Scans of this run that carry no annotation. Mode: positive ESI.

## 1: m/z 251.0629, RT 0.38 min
* 137.045[100%]
* 136.059[15%]
* 138.046[10%]
* 110.034[5%]
* 119.037[5%]
* 132.102[4%]
* 84.081[3%]
* 85.010[3%]

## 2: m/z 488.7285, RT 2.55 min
* 120.080[100%]
* 255.144[41%]
* 343.208[22%]
* 175.119[18%]
* 458.237[15%]
* 276.133[13%]
* 177.102[13%]
* 272.172[12%]
* 288.083[9%]
* 129.066[9%]
* 121.082[9%]
* 205.095[8%]
* 191.116[8%]
* 326.187[5%]
* 256.141[5%]
* 277.139[5%]
* 140.080[4%]
* 359.122[4%]
* 244.091[4%]
* 459.245[4%]
* 115.085[4%]
* 173.053[4%]

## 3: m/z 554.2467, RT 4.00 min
* 554.246[100%]
* 536.234[26%]
* 537.232[7%]
* 518.227[6%]
* 538.230[3%]
* 500.211[2%]
* 552.232[1%]
* 519.233[1%]
* 502.251[1%]
* 552.314[1%]

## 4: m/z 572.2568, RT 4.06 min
* 552.209[100%]
* 534.196[64%]
* 516.189[51%]
* 553.210[44%]
* 554.210[19%]
* 535.198[17%]
* 536.202[10%]
* 570.215[9%]
* 555.214[7%]
* 517.191[6%]
* 500.153[6%]
* 514.927[5%]
* 556.197[4%]
* 412.280[4%]
* 514.175[4%]

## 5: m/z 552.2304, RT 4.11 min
* 552.227[100%]
* 536.235[10%]
* 411.241[9%]
* 534.218[7%]
* 500.236[5%]

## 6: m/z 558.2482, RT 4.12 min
* 558.247[100%]
* 556.239[6%]
* 393.247[6%]
* 180.101[5%]

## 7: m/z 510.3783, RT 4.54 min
* 510.377[100%]
* 102.091[22%]
* 120.103[3%]
* 103.093[2%]
* 337.244[2%]

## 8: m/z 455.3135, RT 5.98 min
* 415.281[100%]
* 416.287[16%]
* 433.291[12%]
* 357.279[10%]
* 417.291[6%]
* 434.296[5%]
* 413.229[4%]
* 195.139[4%]
* 197.133[3%]
* 133.099[3%]
* 147.113[3%]
* 293.133[3%]
* 449.258[3%]
* 109.064[3%]

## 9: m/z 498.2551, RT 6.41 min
* 184.073[100%]
* 437.205[71%]
* 438.207[17%]
* 167.982[14%]
* 496.342[13%]
* 455.218[9%]
* 478.325[8%]
* 313.270[6%]
* 309.125[6%]
* 185.073[5%]

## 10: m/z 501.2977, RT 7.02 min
* 461.265[100%]
* 341.307[46%]
* 462.269[24%]
* 443.256[19%]
* 195.000[17%]
* 90.976[8%]
* 120.964[7%]
* 342.305[7%]
* 226.953[6%]
* 310.999[6%]
* 237.109[5%]
* 444.262[5%]
* 381.299[5%]
* 121.061[5%]
* 158.964[4%]
* 433.208[4%]
* 251.080[4%]

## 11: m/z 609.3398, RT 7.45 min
* 609.340[100%]
* 200.948[9%]
* 249.106[3%]
* 181.081[3%]
* 158.965[2%]
* 607.341[2%]

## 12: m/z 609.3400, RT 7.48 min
* 609.340[100%]
* 607.319[10%]
* 200.951[7%]
* 181.078[4%]
* 405.349[4%]
* 132.987[3%]
* 235.130[3%]

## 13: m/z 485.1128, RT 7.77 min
* 485.112[100%]
* 90.975[6%]
* 123.039[3%]
* 280.887[2%]
* 135.001[2%]

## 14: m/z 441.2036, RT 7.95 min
* 339.220[100%]
* 321.209[51%]
* 357.232[30%]
* 340.227[15%]
* 322.212[9%]
* 358.235[8%]
* 150.056[6%]
* 438.198[6%]
* 373.206[6%]
* 123.080[5%]
* 90.978[5%]
* 109.103[5%]
* 123.041[5%]
* 341.223[4%]
* 395.241[4%]
* 179.068[4%]

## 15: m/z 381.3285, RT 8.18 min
* 381.329[100%]
* 129.048[23%]
* 111.038[12%]
* 363.317[11%]
* 127.030[8%]
* 145.042[7%]
* 113.019[7%]
* 255.117[6%]
* 365.297[6%]
* 364.323[5%]
* 123.082[5%]
* 249.112[5%]

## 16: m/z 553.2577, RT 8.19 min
* 553.255[100%]
* 419.182[10%]
* 550.629[8%]
* 193.089[6%]
* 420.175[5%]
* 123.041[5%]
* 80.947[4%]
* 158.964[4%]

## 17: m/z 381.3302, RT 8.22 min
* 381.330[100%]
* 129.046[25%]
* 145.041[16%]
* 363.319[13%]
* 111.038[10%]
* 127.030[9%]
* 365.293[9%]
* 112.035[7%]
* 121.064[6%]
* 379.220[5%]

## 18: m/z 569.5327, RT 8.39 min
* 569.533[100%]
* 123.041[18%]
* 551.521[12%]
* 226.952[10%]
* 197.076[10%]
* 284.294[8%]
* 158.962[8%]
* 317.254[8%]
* 267.119[8%]
* 195.101[8%]
* 237.109[7%]
* 90.975[6%]
* 209.075[6%]
* 293.138[6%]
* 552.521[6%]
* 184.888[6%]
* 318.256[5%]
* 437.184[5%]
* 163.071[5%]
* 140.066[5%]
* 117.070[5%]
* 149.138[5%]

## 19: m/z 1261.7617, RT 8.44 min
* 366.139[100%]
* 204.086[46%]
* 186.075[23%]
* 367.142[16%]
* 572.525[7%]
* 126.055[4%]
* 144.065[4%]
* 368.144[4%]
* 205.088[4%]
* 138.054[3%]
* 554.519[2%]
* 168.065[2%]
* 573.530[2%]
* 187.078[2%]
* 222.097[1%]
* 226.950[1%]

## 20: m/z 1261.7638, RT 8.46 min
* 366.139[100%]
* 204.086[49%]
* 186.075[27%]
* 367.143[21%]
* 226.950[7%]
* 572.518[6%]
* 368.143[4%]
* 205.092[4%]
* 126.057[4%]
* 808.577[4%]
* 168.063[4%]
* 573.531[3%]
* 144.067[3%]
* 138.056[3%]
* 554.511[3%]
* 206.091[2%]
* 574.525[2%]
* 555.531[2%]

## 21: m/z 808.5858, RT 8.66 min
* 184.072[100%]
* 808.579[21%]
* 625.517[15%]
* 146.980[13%]
* 749.512[11%]
* 750.516[8%]
* 626.526[7%]
* 603.532[7%]
* 158.964[6%]
* 185.076[6%]
* 627.539[6%]
* 86.097[4%]
* 226.952[4%]
* 806.573[3%]
* 751.515[3%]
* 207.998[3%]
* 336.934[3%]
* 216.919[2%]
* 352.902[2%]
* 605.539[2%]
* 524.373[2%]
* 667.598[2%]

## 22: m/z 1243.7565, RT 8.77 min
* 366.140[100%]
* 204.084[59%]
* 186.076[30%]
* 367.142[19%]
* 226.950[16%]
* 144.067[9%]
* 126.052[9%]
* 536.503[7%]
* 205.089[5%]
* 158.963[5%]

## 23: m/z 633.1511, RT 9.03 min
* 633.151[100%]
* 226.949[8%]
* 158.962[4%]
* 362.854[2%]
* 223.062[2%]
* 357.070[2%]
* 197.078[2%]
* 295.150[1%]
* 355.066[1%]
* 90.976[1%]
* 179.071[1%]
* 121.061[1%]
* 184.886[1%]
* 359.029[1%]
* 137.057[1%]

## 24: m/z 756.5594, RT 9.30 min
* 756.560[100%]
* 184.073[4%]
* 226.951[1%]
* 502.334[1%]

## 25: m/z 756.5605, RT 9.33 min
* 756.561[100%]
* 184.072[12%]
* 226.951[3%]
* 216.920[2%]
* 146.982[1%]
* 502.335[1%]
* 352.897[1%]
* 576.495[1%]
* 594.507[1%]
* 158.964[1%]
* 123.038[1%]
* 185.074[1%]

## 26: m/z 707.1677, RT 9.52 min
* 707.169[100%]
* 184.071[7%]
* 200.952[6%]
* 226.951[5%]
* 158.963[3%]
* 368.889[2%]
* 90.976[2%]
* 216.925[2%]
* 336.923[2%]
* 404.913[2%]
* 310.931[1%]
* 232.911[1%]
* 185.070[1%]
* 242.927[1%]
* 237.110[1%]
* 431.085[1%]
* 243.940[1%]
* 378.914[1%]
* 195.094[1%]
* 335.142[1%]
* 197.075[1%]
* 303.110[1%]

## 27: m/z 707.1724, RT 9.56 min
* 707.170[100%]
* 184.072[62%]
* 200.951[25%]
* 226.951[24%]
* 336.927[19%]
* 158.964[13%]
* 216.923[11%]
* 232.910[10%]
* 310.926[7%]
* 181.080[7%]
* 185.072[6%]
* 90.976[5%]
* 242.932[5%]
* 321.161[5%]
* 243.939[5%]
* 367.176[5%]
* 369.145[5%]
* 705.572[5%]
* 504.866[5%]
* 359.036[5%]
* 137.056[5%]
* 300.899[5%]

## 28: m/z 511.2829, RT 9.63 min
* 142.937[100%]
* 256.263[14%]
* 283.264[12%]
* 508.582[7%]
* 123.040[6%]
* 90.976[6%]
* 311.298[5%]
* 284.264[5%]
* 181.083[5%]
* 197.080[5%]
* 137.058[4%]
* 144.931[4%]
* 209.077[4%]
* 175.033[4%]
* 252.125[4%]
* 509.228[3%]
* 216.895[3%]
* 267.120[3%]
* 509.336[3%]
* 123.118[3%]
* 195.092[3%]
* 169.046[3%]

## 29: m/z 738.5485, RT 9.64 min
* 738.550[100%]
* 200.951[3%]
* 226.949[2%]
* 184.071[2%]
* 484.328[2%]
* 216.922[1%]
* 164.920[1%]
* 158.964[1%]
* 597.498[1%]
* 90.976[1%]
* 197.083[1%]
* 735.482[1%]
* 81.070[1%]
* 103.013[1%]

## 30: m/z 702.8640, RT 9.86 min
* 226.950[100%]
* 158.963[32%]
* 362.926[14%]
* 184.072[14%]
* 90.976[11%]
* 200.952[9%]
* 430.915[5%]
* 294.944[4%]
* 362.846[4%]
* 228.954[4%]
* 216.919[3%]
* 164.919[3%]
* 264.269[3%]
* 700.564[3%]
* 313.038[2%]
* 370.896[2%]

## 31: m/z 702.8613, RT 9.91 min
* 226.951[100%]
* 158.963[26%]
* 362.926[22%]
* 184.073[14%]
* 216.923[10%]
* 90.976[9%]
* 430.913[8%]
* 294.936[8%]
* 218.918[4%]
* 227.952[4%]
* 200.952[3%]
* 211.093[3%]
* 139.034[3%]
* 174.948[3%]
* 123.038[3%]
* 440.744[3%]
* 197.079[3%]
* 641.528[3%]
* 699.533[3%]
* 193.086[2%]
* 235.130[2%]
* 243.020[2%]

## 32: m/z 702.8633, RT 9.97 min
* 226.950[100%]
* 158.962[19%]
* 362.923[14%]
* 184.072[12%]
* 200.952[9%]
* 430.913[8%]
* 90.976[6%]
* 216.923[5%]
* 227.952[4%]
* 294.935[3%]
* 429.332[3%]
* 197.076[3%]
* 335.146[2%]
* 228.955[2%]
* 311.149[2%]
* 291.902[2%]
* 211.097[2%]
* 179.107[2%]
* 294.865[2%]
* 125.131[2%]
* 700.446[2%]
* 699.599[2%]

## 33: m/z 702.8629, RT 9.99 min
* 226.950[100%]
* 158.962[32%]
* 362.923[16%]
* 671.384[11%]
* 184.072[11%]
* 200.952[7%]
* 294.938[7%]
* 522.521[7%]
* 90.976[7%]
* 216.922[7%]
* 227.953[6%]
* 430.912[6%]
* 645.370[5%]
* 228.147[5%]
* 195.099[4%]
* 123.041[4%]
* 672.390[4%]
* 689.390[4%]
* 632.501[3%]
* 256.260[3%]
* 504.521[3%]
* 685.402[3%]

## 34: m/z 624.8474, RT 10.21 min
* 622.027[100%]
* 226.950[28%]
* 216.920[18%]
* 623.033[15%]
* 158.963[13%]
* 540.004[10%]
* 200.950[7%]
* 90.976[6%]
* 218.918[5%]
* 475.991[5%]
* 477.987[4%]
* 558.020[4%]
* 413.975[2%]
* 181.083[2%]
* 80.947[2%]
* 455.984[2%]
* 147.005[2%]
* 621.411[2%]
* 228.955[2%]
* 352.897[2%]
* 420.889[2%]
* 289.942[2%]

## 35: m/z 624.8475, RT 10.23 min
* 622.029[100%]
* 226.950[24%]
* 623.031[16%]
* 216.922[15%]
* 540.007[14%]
* 158.962[11%]
* 200.952[8%]
* 477.985[5%]
* 558.016[4%]
* 393.969[3%]
* 413.973[3%]
* 541.003[3%]
* 218.917[3%]
* 90.977[3%]
* 80.948[2%]
* 475.992[2%]
* 415.970[2%]
* 621.413[2%]
* 331.956[2%]
* 455.983[2%]
* 197.080[2%]
* 123.038[2%]

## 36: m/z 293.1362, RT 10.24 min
* 90.976[100%]
* 158.962[26%]
* 179.065[13%]
* 237.109[10%]
* 123.039[8%]
* 235.094[7%]
* 226.950[4%]

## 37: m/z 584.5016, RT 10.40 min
* 584.502[100%]
* 158.963[28%]
* 226.949[20%]
* 200.948[14%]
* 90.976[14%]
* 123.040[12%]
* 137.057[11%]
* 581.273[8%]
* 197.077[7%]
* 209.082[6%]
* 253.106[5%]
* 293.135[5%]
* 582.319[5%]
* 255.117[5%]
* 295.117[5%]
* 216.920[4%]
* 179.069[4%]
* 310.836[4%]
* 190.921[4%]
* 293.173[4%]
* 267.086[4%]
* 251.124[4%]

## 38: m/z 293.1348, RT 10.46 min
* 90.976[100%]
* 158.963[29%]
* 179.066[14%]
* 237.107[12%]
* 226.948[9%]
* 235.093[8%]
* 291.157[6%]
* 195.097[5%]

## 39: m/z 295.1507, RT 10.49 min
* 90.976[100%]
* 158.964[41%]
* 237.109[31%]
* 179.066[19%]
* 293.133[18%]
* 235.092[12%]
* 195.097[11%]
* 226.951[11%]
* 221.112[8%]
* 295.153[7%]
* 293.168[7%]
* 123.041[7%]
* 191.104[5%]
* 254.285[4%]

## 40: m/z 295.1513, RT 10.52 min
* 90.976[100%]
* 158.963[43%]
* 237.109[13%]
* 179.066[10%]
* 235.092[9%]
* 293.140[9%]
* 226.951[9%]
* 295.153[8%]
* 221.116[6%]
* 180.070[5%]
* 123.043[4%]
* 195.099[4%]

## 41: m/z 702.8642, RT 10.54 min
* 226.950[100%]
* 158.963[26%]
* 362.925[14%]
* 227.952[6%]
* 430.914[5%]
* 200.953[5%]
* 216.922[5%]
* 218.919[4%]
* 294.936[4%]
* 90.975[3%]
* 671.399[3%]
* 228.956[3%]
* 311.152[2%]
* 193.082[1%]
* 197.076[1%]
* 123.038[1%]
* 352.896[1%]
* 195.097[1%]
* 207.099[1%]
* 700.485[1%]
* 151.067[1%]
* 191.103[1%]

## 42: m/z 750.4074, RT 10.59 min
* 709.380[100%]
* 711.381[57%]
* 710.383[49%]
* 712.383[20%]
* 226.950[5%]
* 216.922[4%]
* 713.387[3%]
* 693.343[2%]
* 158.963[1%]
* 420.885[1%]
* 694.354[1%]
* 200.951[1%]
* 352.897[1%]
* 412.850[1%]
* 218.920[1%]

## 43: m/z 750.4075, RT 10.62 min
* 709.380[100%]
* 711.380[54%]
* 710.385[47%]
* 712.383[20%]
* 226.951[3%]
* 713.386[3%]
* 216.922[3%]
* 693.348[2%]
* 158.962[2%]
* 695.351[1%]
* 200.950[1%]

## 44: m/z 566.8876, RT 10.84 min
* 264.268[100%]
* 226.950[47%]
* 158.963[24%]
* 265.273[20%]
* 282.278[17%]
* 252.268[11%]
* 262.252[9%]
* 90.977[9%]
* 283.282[5%]
* 546.524[3%]
* 280.263[2%]
* 227.955[2%]
* 547.527[2%]
* 263.256[2%]
* 266.278[2%]
* 311.294[1%]
* 528.512[1%]
* 294.940[1%]
* 216.923[1%]
* 253.272[1%]
* 284.288[1%]
* 123.039[1%]

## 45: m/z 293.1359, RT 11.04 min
* 90.976[100%]
* 158.962[38%]
* 237.109[16%]
* 293.138[13%]
* 179.070[10%]
* 235.091[7%]
* 226.949[7%]
* 91.980[5%]
* 291.153[5%]
* 218.197[4%]

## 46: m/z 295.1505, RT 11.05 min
* 90.976[100%]
* 158.963[32%]
* 237.108[15%]
* 295.151[11%]
* 179.066[10%]
* 226.952[8%]
* 223.090[7%]
* 235.130[3%]
* 195.094[3%]
* 293.132[3%]
* 137.056[3%]
* 123.082[3%]
* 235.095[3%]

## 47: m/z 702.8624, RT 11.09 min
* 226.950[100%]
* 158.962[23%]
* 362.925[12%]
* 294.936[6%]
* 90.975[5%]
* 430.910[5%]
* 227.953[4%]
* 639.496[4%]
* 200.951[2%]
* 123.040[2%]
* 295.146[1%]
* 311.142[1%]
* 209.076[1%]
* 193.082[1%]
* 216.921[1%]

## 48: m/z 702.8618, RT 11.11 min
* 226.950[100%]
* 158.962[26%]
* 362.925[13%]
* 430.914[9%]
* 294.939[7%]
* 90.976[5%]
* 227.953[4%]
* 216.919[2%]
* 197.078[2%]
* 200.950[2%]
* 363.931[2%]
* 296.988[1%]
* 123.043[1%]
* 437.186[1%]
* 639.498[1%]

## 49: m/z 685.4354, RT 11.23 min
* 685.437[100%]
* 226.949[5%]
* 216.922[4%]
* 158.962[2%]
* 200.951[1%]
* 683.608[1%]
* 90.975[1%]
* 218.923[1%]
* 206.895[1%]

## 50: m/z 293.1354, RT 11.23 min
* 90.976[100%]
* 158.962[47%]
* 179.066[15%]
* 226.948[15%]
* 237.109[8%]
* 221.113[6%]
* 293.135[6%]
* 235.096[4%]
* 223.088[4%]
* 291.165[3%]

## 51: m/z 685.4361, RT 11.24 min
* 685.436[100%]
* 226.951[1%]
* 216.923[1%]

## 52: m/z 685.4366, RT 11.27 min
* 685.436[100%]
* 226.951[1%]

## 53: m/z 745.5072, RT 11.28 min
* 83.060[100%]
* 200.952[87%]
* 226.950[52%]
* 336.926[47%]
* 158.963[24%]
* 685.433[19%]
* 404.911[19%]
* 709.379[16%]
* 216.921[15%]
* 686.437[9%]
* 255.119[8%]
* 352.893[8%]
* 362.925[8%]
* 132.985[7%]
* 472.905[6%]
* 197.082[6%]
* 218.916[6%]
* 135.002[5%]
* 268.959[5%]
* 270.976[5%]
* 84.064[5%]
* 123.039[5%]

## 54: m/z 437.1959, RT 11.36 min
* 437.194[100%]
* 162.996[26%]
* 251.125[12%]
* 90.976[12%]
* 158.965[11%]
* 435.232[9%]
* 209.081[9%]
* 123.041[8%]
* 377.190[8%]
* 251.087[8%]
* 307.149[8%]
* 435.189[7%]
* 365.156[7%]
* 237.112[6%]
* 435.270[6%]
* 249.108[6%]
* 311.155[6%]
* 193.118[6%]
* 351.176[6%]
* 134.034[6%]
* 323.140[6%]
* 193.081[6%]

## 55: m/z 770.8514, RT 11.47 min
* 226.950[100%]
* 362.925[25%]
* 158.963[17%]
* 430.913[13%]
* 294.937[6%]
* 90.976[3%]
* 767.654[3%]
* 298.971[3%]
* 227.955[3%]
* 200.951[3%]
* 216.924[2%]
* 498.901[2%]
* 363.936[2%]
* 251.122[1%]
* 431.922[1%]
* 198.956[1%]
* 768.724[1%]
* 243.939[1%]
* 641.519[1%]

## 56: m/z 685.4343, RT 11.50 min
* 685.435[100%]
* 615.496[37%]
* 616.497[16%]
* 226.950[12%]
* 158.962[7%]
* 216.922[7%]
* 90.977[5%]
* 617.496[3%]
* 218.918[3%]
* 137.055[3%]
* 123.040[2%]
* 683.638[2%]
* 200.950[2%]
* 251.123[2%]
* 147.003[2%]
* 197.080[2%]
* 351.186[2%]
* 181.081[1%]
* 193.084[1%]
* 103.012[1%]
* 237.110[1%]
* 151.071[1%]

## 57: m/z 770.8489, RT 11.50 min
* 226.950[100%]
* 362.925[28%]
* 158.962[17%]
* 430.912[16%]
* 294.938[8%]
* 90.976[5%]
* 227.953[3%]
* 498.901[3%]
* 216.919[3%]
* 437.190[3%]
* 363.927[3%]
* 200.952[3%]
* 298.970[2%]
* 615.496[2%]
* 197.077[2%]
* 767.705[2%]
* 767.664[1%]
* 237.107[1%]
* 677.614[1%]
* 228.950[1%]
* 181.083[1%]
* 123.039[1%]

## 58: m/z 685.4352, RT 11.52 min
* 685.435[100%]
* 615.495[92%]
* 616.498[39%]
* 158.963[8%]
* 617.499[8%]
* 226.950[8%]
* 216.920[6%]
* 90.975[6%]
* 195.100[2%]
* 123.041[2%]
* 359.252[2%]
* 218.915[2%]
* 137.058[2%]
* 209.078[2%]
* 251.126[1%]
* 337.271[1%]
* 618.493[1%]
* 200.950[1%]
* 221.110[1%]
* 225.109[1%]
* 191.029[1%]
* 139.034[1%]

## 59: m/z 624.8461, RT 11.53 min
* 622.028[100%]
* 226.951[61%]
* 216.921[28%]
* 158.962[28%]
* 623.037[17%]
* 540.005[14%]
* 90.976[10%]
* 352.897[10%]
* 200.952[8%]
* 218.918[7%]
* 413.974[6%]
* 80.946[4%]
* 558.018[4%]
* 477.983[4%]
* 476.002[3%]
* 253.105[3%]
* 197.078[3%]
* 393.967[3%]
* 123.041[3%]
* 237.108[3%]
* 82.945[3%]
* 195.098[2%]

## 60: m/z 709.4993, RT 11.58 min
* 641.513[100%]
* 642.517[42%]
* 226.950[14%]
* 643.515[10%]
* 158.962[8%]
* 200.952[7%]
* 706.477[5%]
* 216.922[4%]
* 218.919[4%]
* 162.995[4%]
* 707.163[3%]
* 707.485[3%]
* 243.939[3%]
* 298.969[3%]
* 90.975[3%]
* 642.438[3%]
* 205.043[3%]
* 175.031[2%]
* 337.278[2%]
* 438.198[2%]
* 351.176[2%]
* 307.149[2%]

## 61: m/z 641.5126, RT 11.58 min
* 641.511[100%]
* 226.950[45%]
* 158.963[34%]
* 216.922[20%]
* 137.055[11%]
* 123.039[11%]
* 243.940[11%]
* 223.092[10%]
* 90.974[10%]
* 639.563[9%]
* 200.949[9%]
* 237.108[8%]
* 639.415[8%]
* 175.032[8%]
* 163.002[7%]
* 263.122[7%]
* 103.013[6%]
* 195.096[6%]
* 639.328[6%]
* 255.118[6%]
* 283.107[6%]
* 302.977[5%]

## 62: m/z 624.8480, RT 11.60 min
* 622.030[100%]
* 226.950[71%]
* 158.963[49%]
* 216.922[38%]
* 90.976[23%]
* 218.920[15%]
* 623.033[13%]
* 200.952[12%]
* 540.007[11%]
* 477.991[6%]
* 137.054[5%]
* 352.901[5%]
* 558.019[4%]
* 623.335[4%]
* 223.095[4%]
* 237.110[3%]
* 393.965[3%]
* 132.986[3%]
* 193.083[3%]
* 147.004[3%]
* 255.120[3%]
* 227.955[3%]

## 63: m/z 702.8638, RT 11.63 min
* 226.951[100%]
* 158.963[21%]
* 362.926[14%]
* 294.938[6%]
* 430.917[4%]
* 90.976[4%]
* 227.954[3%]
* 228.954[2%]
* 230.982[1%]

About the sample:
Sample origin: Mus musculus
Acquired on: maXis
Preparation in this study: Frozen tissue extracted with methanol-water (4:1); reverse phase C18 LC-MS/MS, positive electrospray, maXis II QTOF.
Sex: female
Latitude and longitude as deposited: 32.88 N, 117.23 W
Method: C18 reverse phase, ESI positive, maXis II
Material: small intestine
Medium: protein restricted
Extract: methanol-water (4:1)
Treatment: gavage of labeled Tyr-CA
Dataset: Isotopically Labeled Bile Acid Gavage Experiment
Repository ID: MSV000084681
